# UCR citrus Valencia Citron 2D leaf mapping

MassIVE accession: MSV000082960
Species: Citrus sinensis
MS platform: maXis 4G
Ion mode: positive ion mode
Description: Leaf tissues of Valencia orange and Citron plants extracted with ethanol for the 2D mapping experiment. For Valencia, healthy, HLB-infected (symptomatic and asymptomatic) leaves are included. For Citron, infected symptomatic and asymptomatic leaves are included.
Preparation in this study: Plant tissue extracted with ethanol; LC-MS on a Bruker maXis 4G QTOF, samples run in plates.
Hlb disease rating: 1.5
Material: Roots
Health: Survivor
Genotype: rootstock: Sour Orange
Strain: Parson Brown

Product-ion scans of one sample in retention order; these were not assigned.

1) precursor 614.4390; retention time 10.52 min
S [over 20%]: 614.441 | M [5 to 20%]: 97.100 143.086 161.130 189.095 189.160 229.154 281.081 333.229 537.393 538.391 594.970 | W [up to 5%]: 97.063 100.078 119.066 121.100 164.061 173.130 179.178 199.036 199.152 201.127 241.192 273.214 281.192 335.256 337.252 381.277 398.252 400.752 402.872 413.312 417.325 443.076 523.608 603.865

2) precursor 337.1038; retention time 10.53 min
S [over 20%]: 337.106 | M [5 to 20%]: 83.086 149.043 173.859 195.049 203.021 213.164 218.867 225.093 229.089 234.152 257.992 262.908 270.866 296.286 308.914 310.852 311.872 316.226 330.932 331.901 333.091 334.862 335.117 335.235 | W [up to 5%]: 292.828

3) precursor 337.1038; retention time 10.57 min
S [over 20%]: 337.107 | M [5 to 20%]: 95.086 105.033 133.962 166.033 216.101 227.890 238.078 239.090 264.831 270.879 281.073 290.897 292.120 293.827 303.042 308.916 331.204 331.874 333.861 334.831 335.116 335.253 | W [up to 5%]: 195.168

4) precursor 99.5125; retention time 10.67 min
S [over 20%]: 87.004 88.006 97.006

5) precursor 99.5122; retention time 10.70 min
S [over 20%]: 88.004 97.010 97.512 99.510 | M [5 to 20%]: 96.518 97.030

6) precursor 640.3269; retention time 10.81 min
S [over 20%]: 166.048 396.252 640.332 | M [5 to 20%]: 107.090 122.060 143.043 151.112 161.130 162.058 195.144 200.862 203.033 203.068 204.077 209.102 234.115 282.083 291.109 293.979 328.186 345.231 397.973 415.269 443.090 484.178 570.014 570.262 596.775 597.860 616.290 619.966 | W [up to 5%]: 204.824 317.043 535.225 599.652 608.514

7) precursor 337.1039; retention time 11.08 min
S [over 20%]: 337.105 | M [5 to 20%]: 120.955 137.135 209.051 238.122 251.098 255.122 267.273 283.851 314.804 314.884 331.813 | W [up to 5%]: 290.890 311.843

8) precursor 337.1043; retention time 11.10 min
S [over 20%]: 337.104 | M [5 to 20%]: 123.036 152.996 161.109 299.064 309.866 310.838 310.865 331.871 | W [up to 5%]: 188.875 202.878 298.300

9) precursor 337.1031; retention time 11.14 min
S [over 20%]: 298.308 337.098 | M [5 to 20%]: 99.116 220.998 221.092 262.838 279.144 289.888 291.855 296.806 299.312 300.926 308.862 310.079 313.873 317.182 335.007 | W [up to 5%]: 317.833

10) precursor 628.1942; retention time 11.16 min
S [over 20%]: 223.064 285.009 299.063 355.071 356.070 371.101 372.103 445.116 | M [5 to 20%]: 149.044 167.062 207.036 224.060 225.046 226.044 227.040 267.004 268.980 281.049 282.048 283.031 286.011 287.012 297.089 300.059 301.063 357.070 359.025 371.054 373.101 374.090 446.123 628.190 | W [up to 5%]: 191.001 227.014 358.072 447.118

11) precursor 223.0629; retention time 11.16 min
S [over 20%]: 142.956 148.123 156.978 159.943 177.954 190.923 195.059 200.973 207.009 207.030 208.033 209.011 210.006 216.998 220.922 221.151 223.061 | M [5 to 20%]: 123.070 155.949 176.126 209.034

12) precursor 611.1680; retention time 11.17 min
S [over 20%]: 167.054 223.066 225.041 285.010 286.010 299.065 355.070 356.069 359.032 371.104 372.101 445.111 | M [5 to 20%]: 149.046 207.033 224.060 224.957 227.022 239.094 260.920 266.991 267.012 283.036 297.084 300.038 300.072 301.060 303.018 304.026 357.066 358.072 360.029 373.102 374.095 429.091 446.131 447.124

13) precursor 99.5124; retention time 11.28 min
S [over 20%]: 79.018 88.006 97.010 98.009 | M [5 to 20%]: 92.946

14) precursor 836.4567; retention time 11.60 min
S [over 20%]: 166.050 173.095 189.054 269.118 270.112 328.193 396.253 397.253 441.202 442.209 573.491 575.502 576.505 577.512 836.453 | M [5 to 20%]: 82.940 121.030 157.063 158.073 162.119 163.149 184.074 199.109 203.067 239.146 255.008 267.101 283.019 284.814 347.126 348.125 455.350 574.528 575.452 578.523 584.704

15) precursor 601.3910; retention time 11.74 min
S [over 20%]: 381.206 382.207 601.390 | M [5 to 20%]: 241.089 325.148 599.498 | W [up to 5%]: 117.088 143.062 156.885 161.052 215.139 235.150 245.114 257.119 257.148 259.099 269.118 273.143 283.091 284.099 284.812 288.138 296.136 297.117 300.230 312.166 339.158 344.811 349.665 355.219 383.213 414.751 438.155 473.285 497.236 528.849

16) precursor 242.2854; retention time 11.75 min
S [over 20%]: 131.048 189.056 242.288 | M [5 to 20%]: 85.101 90.972 116.971 130.978 131.001 141.976 146.033 148.084 162.910 168.056 171.058 172.053 175.039 179.976 183.077 184.885 187.073 198.064 201.048 202.010 202.969 225.142 226.134 228.903 230.873 231.854 238.909 | W [up to 5%]: 191.865 192.175 203.080 220.000 228.934

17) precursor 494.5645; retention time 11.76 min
S [over 20%]: 494.566 | W [up to 5%]: 82.937 121.030 135.010 190.898 198.140 200.859 203.193 246.805 251.047 253.102 253.152 263.204 267.096 280.812 302.824 334.798 338.867 353.267 378.933 388.684 406.729 424.759 428.240 432.738 450.994 451.025 460.432 477.142

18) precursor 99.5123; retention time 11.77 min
S [over 20%]: 78.996 88.004 97.010

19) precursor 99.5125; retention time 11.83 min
S [over 20%]: 74.937 97.009 | M [5 to 20%]: 94.942 98.007

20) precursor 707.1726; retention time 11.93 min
S [over 20%]: 707.172 | M [5 to 20%]: 299.061 447.114 | W [up to 5%]: 87.043 184.893 202.108 207.032 223.059 224.065 225.059 226.015 254.933 266.996 279.848 282.055 285.814 287.012 301.062 337.891 356.070 357.065 358.067 359.038 371.099 372.095 373.091 426.155 431.080 445.115 446.117 506.814 541.343 544.839 662.539 704.255 705.011

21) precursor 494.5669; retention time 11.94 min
S [over 20%]: 494.567 | M [5 to 20%]: 145.106 | W [up to 5%]: 80.928 114.961 146.068 236.084 241.083 243.102 270.318 276.844 313.276 328.768 332.699 334.762 335.893 341.369 365.805 368.671 382.825 404.709 414.678 436.090 440.784 445.724 446.706 448.843 455.418 477.404 492.558

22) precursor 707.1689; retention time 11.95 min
S [over 20%]: 707.171 | M [5 to 20%]: 225.045 | W [up to 5%]: 133.023 167.059 195.150 207.033 227.036 276.266 282.050 285.007 287.004 297.085 299.035 299.062 300.060 305.010 355.072 356.067 357.065 358.068 359.028 359.080 361.027 371.097 372.105 373.094 374.091 375.096 413.733 431.081 445.114 446.107 447.113 467.374 511.661 704.205

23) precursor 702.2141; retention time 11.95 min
S [over 20%]: 223.061 225.045 262.253 285.008 299.061 300.062 355.068 356.070 359.028 371.099 372.102 445.117 446.121 573.485 574.488 | M [5 to 20%]: 149.043 155.007 167.058 227.042 263.218 263.246 281.050 283.033 286.009 295.150 313.276 357.058 373.104 429.087 457.888 680.562 681.546 698.961 699.351 699.487 702.212

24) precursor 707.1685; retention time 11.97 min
S [over 20%]: 707.169 | M [5 to 20%]: 359.028 371.093 373.097 | W [up to 5%]: 89.055 159.866 184.070 207.104 218.152 219.163 224.068 225.019 239.249 281.060 285.006 287.004 299.068 300.061 356.029 357.058 358.994 361.006 361.085 367.944 400.926 408.689 445.112 447.111 447.132 465.086 484.757 489.276 565.511 582.109 611.041 670.161

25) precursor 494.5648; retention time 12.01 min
S [over 20%]: 494.566 | W [up to 5%]: 85.101 116.994 121.010 183.116 185.888 192.897 195.904 215.032 242.849 258.823 265.076 266.084 269.119 284.799 285.813 313.931 321.005 324.035 340.998 360.715 360.831 370.693 373.183 400.840 423.710 443.241 455.014 456.950 459.215 468.787 470.165 475.776 489.597 491.421 492.383

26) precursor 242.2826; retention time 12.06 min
S [over 20%]: 85.101 108.986 116.969 137.094 141.988 159.925 162.102 173.060 179.954 186.060 187.041 189.057 190.053 198.099 199.071 200.044 203.073 214.748 218.031 228.894 231.907 233.888 238.880 | M [5 to 20%]: 211.072

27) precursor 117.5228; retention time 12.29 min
S [over 20%]: 75.057 94.941 104.935

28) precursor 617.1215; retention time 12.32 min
S [over 20%]: 617.118 | M [5 to 20%]: 223.063 225.041 227.028 283.043 297.080 299.085 300.062 301.063 302.060 356.065 357.074 371.096 373.101 375.124 552.711 614.168 614.400 615.486 | W [up to 5%]: 89.057 121.100 182.981 207.034 224.066 249.151 264.174 282.011 316.988 358.050 392.357 435.747 484.738 584.486 603.243 604.486 614.374

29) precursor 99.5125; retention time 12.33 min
S [over 20%]: 88.005 90.941 97.008 98.009

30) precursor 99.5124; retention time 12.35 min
S [over 20%]: 88.003 97.009
